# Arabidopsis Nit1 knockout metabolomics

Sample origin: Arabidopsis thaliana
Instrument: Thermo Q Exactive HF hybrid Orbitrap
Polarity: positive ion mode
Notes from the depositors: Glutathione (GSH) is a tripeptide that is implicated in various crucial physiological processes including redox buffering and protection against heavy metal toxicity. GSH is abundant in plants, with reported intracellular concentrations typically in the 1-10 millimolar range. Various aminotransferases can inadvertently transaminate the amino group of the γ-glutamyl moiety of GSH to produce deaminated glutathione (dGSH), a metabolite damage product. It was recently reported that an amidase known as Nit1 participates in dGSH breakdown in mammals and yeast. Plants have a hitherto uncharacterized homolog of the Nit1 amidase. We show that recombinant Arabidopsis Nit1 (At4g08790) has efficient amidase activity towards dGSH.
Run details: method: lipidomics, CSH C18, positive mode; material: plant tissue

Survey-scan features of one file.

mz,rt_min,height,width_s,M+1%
970.880,10.50,4.6e5,3,54
150.027,10.51,3.9e6,7,-
409.383,10.51,3.0e6,3,33
706.651,10.51,1.6e6,3,61
711.606,10.51,9.7e5,4,56
720.667,10.52,2.5e6,4,53
692.635,10.52,4.2e5,3,69
680.635,10.53,4.7e6,4,52
685.591,10.54,2.4e6,4,49
725.622,10.54,2.1e6,4,60
699.606,10.54,7.1e5,4,40
694.651,10.54,6.5e5,4,52
724.698,10.55,4.5e5,4,-
952.834,10.57,4.7e6,4,68
957.789,10.57,2.2e6,4,62
132.138,10.59,5.9e5,66,-
880.792,10.60,1.6e6,4,86
698.682,10.60,1.4e6,4,56
790.745,10.61,1.2e6,3,55
795.700,10.61,5.2e5,4,70
782.761,10.64,3.0e6,5,57
787.716,10.64,2.1e6,4,56
816.760,10.64,1.2e6,3,51
784.549,10.64,6.1e5,6,46
747.723,10.64,4.8e5,5,48
821.716,10.64,4.2e5,3,50
279.174,10.65,4.4e5,9,-
1027.846,10.66,1.1e6,4,67
749.625,10.66,5.6e5,5,64
392.779,10.66,4.8e5,6,-
214.102,10.66,1.3e6,32,-
410.778,10.67,6.7e5,4,-
842.776,10.68,4.6e6,4,64
1022.891,10.68,2.3e6,5,71
130.161,10.68,4.8e5,8,-
847.731,10.69,1.8e6,4,61
952.833,10.69,9.6e5,4,62
957.789,10.69,4.2e5,3,-
214.109,10.71,5.4e5,2,-
1074.000,10.72,5.5e5,4,89
173.659,10.72,4.5e5,4,-
715.580,10.73,7.4e5,5,46
562.535,10.73,7.4e5,4,50
285.258,10.73,4.6e5,5,-
795.700,10.74,1.1e6,3,62
880.792,10.74,4.5e6,3,66
992.845,10.74,4.0e6,4,68
214.080,10.74,1.8e6,30,-
747.609,10.74,9.1e5,6,67
885.747,10.74,7.4e5,2,66
824.771,10.74,7.1e5,4,45
279.145,10.74,6.3e5,4,-
214.102,10.77,1.7e6,12,-
214.034,10.77,4.3e5,9,-
850.787,10.77,1.3e6,4,61
966.849,10.77,4.6e5,4,-
997.800,10.78,1.8e6,5,74
855.743,10.78,4.3e5,3,74
876.803,10.79,3.9e6,4,64
881.757,10.79,1.6e6,4,56
150.027,10.84,3.3e6,5,-
830.776,10.84,1.0e6,4,60
424.794,10.88,7.3e5,5,51
959.805,10.89,4.6e6,3,67
209.081,10.89,1.5e6,5,16
411.786,10.90,8.2e5,5,48
149.020,10.92,6.0e5,7,-
141.001,10.93,4.3e6,9,-
212.075,10.93,4.6e5,139,-
131.163,10.95,2.6e6,9,-
978.865,10.95,2.4e6,4,64
983.821,10.95,6.4e5,3,76
940.916,10.95,6.2e5,4,33
908.823,10.98,4.5e6,3,69
830.776,10.98,2.1e6,3,55
163.133,10.98,1.8e6,10,-
191.071,10.98,1.5e6,7,13
868.828,10.98,1.2e6,4,-
913.778,10.98,1.0e6,2,80
939.912,10.98,8.5e5,4,-
890.763,10.98,8.4e5,4,47
1030.895,10.98,6.8e5,3,100
352.249,10.98,6.7e5,18,27
985.822,10.98,6.5e5,4,64
613.572,10.98,6.2e5,3,49
806.535,10.98,5.8e5,4,43
835.732,10.98,5.4e5,3,48
896.845,10.98,4.3e5,3,-
873.782,10.98,4.2e5,3,-
413.267,11.01,3.9e6,11,25
144.175,11.01,7.8e5,131,-
338.342,11.01,4.9e5,13,-
823.732,11.03,4.0e6,4,63
844.792,11.03,7.3e5,5,77
562.536,11.03,6.9e5,4,47
811.796,11.03,6.3e5,5,39
327.305,11.03,5.0e5,4,-
463.430,11.03,4.7e5,4,43
815.747,11.04,9.3e5,4,61
726.713,11.04,4.8e5,4,-
395.368,11.04,4.2e5,4,-
810.792,11.06,1.2e6,4,-
214.106,11.08,6.2e5,6,-
216.923,11.09,8.6e5,49,-
425.802,11.11,1.1e6,5,73
279.178,11.11,5.5e5,80,-
279.174,11.11,4.9e5,10,-
908.823,11.11,1.8e6,4,63
913.778,11.11,5.0e5,4,80
948.854,11.14,4.8e6,4,83
1025.831,11.14,2.3e6,4,82
747.608,11.14,1.4e6,6,69
397.383,11.14,1.4e6,3,33
910.791,11.14,1.1e6,6,34
562.535,11.14,1.0e6,3,35
953.811,11.14,8.1e5,4,84
327.305,11.14,4.9e5,4,-
852.802,11.14,4.8e5,4,-
663.454,11.14,4.2e5,3,31
907.843,11.14,4.2e5,6,-
950.861,11.16,1.3e6,4,24
171.149,11.16,5.6e5,198,-
878.818,11.17,1.0e6,5,56
933.860,11.17,6.3e5,6,14
214.101,11.18,1.5e6,22,-
935.805,11.19,3.2e6,7,69
932.856,11.19,2.7e6,6,-
1000.849,11.19,8.8e5,3,88
961.821,11.20,4.2e6,4,65
909.788,11.20,1.5e6,7,-
404.778,11.20,6.7e5,4,51
977.794,11.20,5.0e5,3,53
808.550,11.21,7.8e5,5,53
982.881,11.24,1.7e6,4,75
858.807,11.24,8.2e5,3,74
987.836,11.24,7.7e5,3,63
722.682,11.29,3.9e6,3,57
910.839,11.29,2.9e6,3,74
915.794,11.29,6.7e5,3,61
1032.912,11.29,4.7e5,3,66
727.638,11.30,2.1e6,3,58
1006.896,11.30,2.1e6,3,76
1011.851,11.30,6.7e5,3,95
846.807,11.30,6.6e5,5,62
141.001,11.32,4.7e6,42,-
413.802,11.32,4.3e5,4,-
226.952,11.35,1.0e6,139,-
187.058,11.35,8.7e5,56,16
369.352,11.35,4.9e5,4,17
317.115,11.35,6.5e5,26,-
982.881,11.36,5.9e5,3,74
858.808,11.37,1.8e6,4,64
903.794,11.37,1.4e6,4,78
863.763,11.37,5.8e5,4,60
681.634,11.37,4.8e5,5,55
910.839,11.41,2.3e6,3,64
150.027,11.42,3.7e6,9,-
209.081,11.42,1.9e6,7,15
191.071,11.42,1.7e6,7,-
784.550,11.42,1.2e6,4,44
915.794,11.42,8.5e5,3,55
163.133,11.43,1.9e6,107,-
236.073,11.43,1.7e6,54,-
214.102,11.43,1.6e6,23,-
214.106,11.43,7.2e5,23,-
846.808,11.45,1.3e6,4,56
545.509,11.45,1.3e6,4,45
392.779,11.45,7.4e5,4,-
851.763,11.45,6.0e5,4,75
130.162,11.47,5.9e5,7,-
214.109,11.49,5.3e5,15,-
981.842,11.50,2.9e6,4,73
681.635,11.50,1.0e6,4,49
425.802,11.50,4.4e5,5,74
214.071,11.50,4.6e5,10,-
958.881,11.51,4.8e6,6,71
963.837,11.51,2.0e6,6,68
887.842,11.51,6.1e5,5,-
938.824,11.52,8.2e5,5,40
144.175,11.53,7.2e5,7,-
160.023,11.53,6.5e5,45,-
880.834,11.54,5.5e5,4,-
932.865,11.55,3.0e6,6,70
984.897,11.55,2.4e6,4,69
281.165,11.55,1.5e6,144,-
937.821,11.55,1.3e6,5,-
545.509,11.55,1.1e6,4,44
906.850,11.55,8.7e5,4,72
989.852,11.55,8.1e5,4,71
279.141,11.55,5.5e5,121,-
242.121,11.57,1.0e6,260,-
323.197,11.60,5.9e5,9,-
279.174,11.60,4.3e5,12,-
891.794,11.61,4.9e5,3,78
808.550,11.61,4.6e5,5,-
886.839,11.62,2.7e6,4,64
367.268,11.62,1.1e6,73,-
848.822,11.62,1.0e6,4,66
380.280,11.62,8.9e5,114,29
1059.001,11.62,8.2e5,4,81
912.855,11.62,7.9e5,4,70
613.572,11.62,4.2e5,4,61
1034.927,11.63,7.6e5,3,81
492.405,11.63,5.0e5,49,-
371.317,11.63,5.0e5,2,-
1016.917,11.64,1.1e6,5,-
217.195,11.65,1.5e6,5,-
179.180,11.65,6.7e5,6,-
249.258,11.65,5.0e5,4,-
752.725,11.65,5.0e5,5,-
259.242,11.66,2.0e6,5,-
367.409,11.66,1.1e6,5,-
745.627,11.66,1.0e6,7,59
181.171,11.67,4.2e6,4,13
257.227,11.67,2.9e6,5,-
181.176,11.67,2.5e6,4,14
181.422,11.67,2.3e6,4,-
233.227,11.67,2.2e6,4,11
219.211,11.67,2.2e6,5,13
287.274,11.67,1.9e6,5,-
205.195,11.67,1.9e6,4,-
181.427,11.67,1.5e6,4,-
247.242,11.67,1.3e6,5,-
725.762,11.67,1.2e6,4,-
1017.922,11.67,1.1e6,3,-
299.273,11.67,1.1e6,3,-
304.212,11.67,9.3e5,3,-
261.258,11.67,6.6e5,4,-
159.117,11.67,6.0e5,4,-
447.347,11.67,5.7e5,19,-
313.289,11.68,1.5e6,5,17
285.258,11.68,1.4e6,4,-
707.672,11.68,3.0e6,4,49
273.258,11.68,1.6e6,5,-
215.180,11.68,1.5e6,5,-
378.177,11.68,1.2e6,3,-
201.164,11.68,1.0e6,3,-
737.696,11.68,5.8e5,5,59
241.195,11.68,5.8e5,4,-
938.869,11.68,4.9e5,3,-
175.148,11.69,4.6e6,5,14
203.180,11.69,2.5e6,5,-
189.164,11.69,2.2e6,5,-
229.195,11.69,1.8e6,5,-
245.227,11.69,1.2e6,5,-
751.708,11.69,9.3e5,5,-
271.242,11.69,8.3e5,5,-
193.195,11.69,8.2e5,3,-
131.086,11.69,7.1e5,3,-
145.101,11.69,6.3e5,1,-
135.117,11.70,4.1e6,5,6
386.378,11.70,2.3e6,5,39
133.101,11.70,1.6e6,5,-
163.148,11.70,9.7e5,2,-
369.403,11.70,8.8e5,4,-
301.289,11.70,6.9e5,5,-
148.120,11.70,6.8e5,3,-
369.293,11.70,6.3e5,3,-
258.230,11.70,6.1e5,3,-
214.101,11.72,1.1e6,2,-
886.838,11.73,3.4e6,3,66
836.823,11.73,8.8e5,3,74
912.855,11.73,7.0e5,2,65
613.572,11.73,4.7e5,1,50
926.870,11.74,4.3e6,4,65
952.886,11.74,8.4e5,4,78
141.001,11.75,4.5e6,8,-
214.101,11.75,1.2e6,8,-
681.635,11.77,2.0e6,3,51
698.661,11.77,7.5e5,3,60
1005.915,11.77,4.2e5,4,-
983.857,11.78,4.1e6,3,69
130.161,11.78,4.6e5,7,-
1006.919,11.78,4.5e5,3,48
214.071,11.78,4.5e5,5,-
226.952,11.79,5.9e5,15,-
914.870,11.80,2.6e6,3,64
545.509,11.80,8.2e5,3,37
784.550,11.80,7.9e5,4,55
874.839,11.80,6.4e5,3,80
392.778,11.80,5.2e5,4,-
986.913,11.80,9.5e5,7,-
216.923,11.80,8.1e5,13,-
919.825,11.80,5.2e5,3,46
383.368,11.80,4.6e5,2,-
879.795,11.80,4.5e5,3,48
214.109,11.82,4.6e5,5,-
279.174,11.82,4.4e5,11,-
214.102,11.83,1.5e6,13,-
965.852,11.83,5.1e5,5,41
966.902,11.85,1.8e6,3,74
908.865,11.85,9.6e5,3,68
934.881,11.85,5.7e5,3,75
413.267,11.86,3.0e6,13,26
191.071,11.86,2.3e6,4,11
960.897,11.86,1.4e6,5,60
987.915,11.86,6.5e5,7,-
317.115,11.86,4.4e5,14,-
940.886,11.88,5.0e5,3,74
874.839,11.88,4.7e5,3,69
1049.905,11.89,9.9e5,3,81
824.823,11.89,4.8e5,3,62
749.696,11.89,4.2e5,2,58
141.001,11.91,4.6e6,20,-
981.280,11.93,1.0e6,3,71
121.029,11.93,5.3e5,30,-
371.241,11.93,4.5e5,21,-
131.163,11.94,3.1e6,6,-
1127.063,11.94,2.4e6,3,90
279.145,11.94,7.3e5,51,-
914.870,11.96,2.6e6,3,77
369.352,11.96,1.4e6,4,21
864.855,11.96,8.9e5,2,60
985.873,11.96,5.5e5,2,77
681.634,11.96,1.9e6,3,68
959.857,11.96,1.8e6,3,54
698.661,11.96,8.1e5,3,59
214.080,11.97,2.1e6,64,-
214.034,11.97,4.2e5,7,-
916.885,11.98,3.5e6,3,68
1017.789,11.98,7.0e5,2,154
619.618,11.98,5.1e5,3,57
545.509,12.01,5.3e5,4,38
434.825,12.01,4.5e5,2,57
994.933,12.01,2.6e6,2,78
988.928,12.01,8.9e5,3,58
904.882,12.01,5.7e5,3,70
868.645,12.01,4.9e5,2,45
1014.943,12.01,4.8e5,3,61
1020.949,12.01,4.7e5,3,95
1054.799,12.02,2.3e6,2,145
1051.920,12.02,1.2e6,2,79
749.697,12.02,9.2e5,2,71
766.723,12.02,4.3e5,2,-
928.885,12.03,5.3e5,2,54
1090.989,12.03,4.4e5,2,68
1024.814,12.04,6.1e5,2,157
902.870,12.04,1.2e6,2,69
214.148,12.04,4.4e5,21,-
1091.308,12.06,1.9e6,2,189
214.102,12.07,1.5e6,7,-
1061.825,12.07,8.0e5,2,154
1064.323,12.07,5.2e5,2,-
397.384,12.07,6.1e5,2,-
1008.948,12.08,3.9e6,2,79
1195.126,12.08,8.1e5,2,68
1128.317,12.09,2.6e6,2,-
613.572,12.09,7.8e5,2,-
448.841,12.09,5.9e5,3,-
892.886,12.09,4.7e6,2,63
918.901,12.09,1.3e6,2,-
1098.835,12.09,1.0e6,2,121
619.618,12.09,9.9e5,2,56
681.635,12.09,9.0e5,3,67
896.674,12.09,7.2e5,2,48
947.856,12.09,7.0e5,2,62
614.575,12.09,5.4e5,2,-
1165.327,12.11,2.5e6,2,-
1138.343,12.11,1.0e6,2,-
1135.844,12.11,9.6e5,2,132
445.368,12.11,5.0e5,5,38
1048.980,12.12,1.9e6,2,76
1027.919,12.12,4.3e5,2,72
1173.853,12.13,1.6e6,1,92
214.100,12.13,1.4e6,9,-
219.048,12.13,9.1e5,68,-
1172.854,12.13,8.0e5,2,-
749.696,12.13,7.9e5,2,52
984.944,12.13,2.1e6,4,70
543.493,12.13,5.0e5,5,-
535.431,12.14,1.3e6,2,40
930.901,12.14,4.8e5,2,81
970.933,12.17,4.7e6,2,76
996.949,12.17,1.5e6,2,72
613.572,12.17,9.2e5,3,59
946.931,12.17,6.2e5,2,51
1036.980,12.17,4.6e5,2,62
1010.964,12.17,1.7e6,3,81
920.916,12.18,6.4e5,2,72
1077.011,12.19,1.2e6,2,71
397.383,12.19,7.4e5,3,29
545.509,12.19,4.2e5,2,-
1050.996,12.20,1.7e6,2,93
960.948,12.20,1.4e6,2,66
986.962,12.20,4.5e5,2,-
233.113,12.21,7.0e5,69,-
998.964,12.23,2.7e6,2,82
1038.996,12.23,1.2e6,3,84
613.571,12.23,4.4e5,2,-
1065.010,12.23,4.4e5,2,73
214.101,12.25,1.6e6,19,-
1079.027,12.26,6.5e5,2,85
213.191,12.26,5.1e5,29,-
409.383,12.26,4.5e5,3,-
397.384,12.26,8.5e5,2,-
130.161,12.26,7.2e5,17,-
131.163,12.28,3.9e6,4,-
850.617,12.28,8.5e5,1,-
1026.995,12.28,1.2e6,3,84
1067.027,12.29,2.1e6,2,82
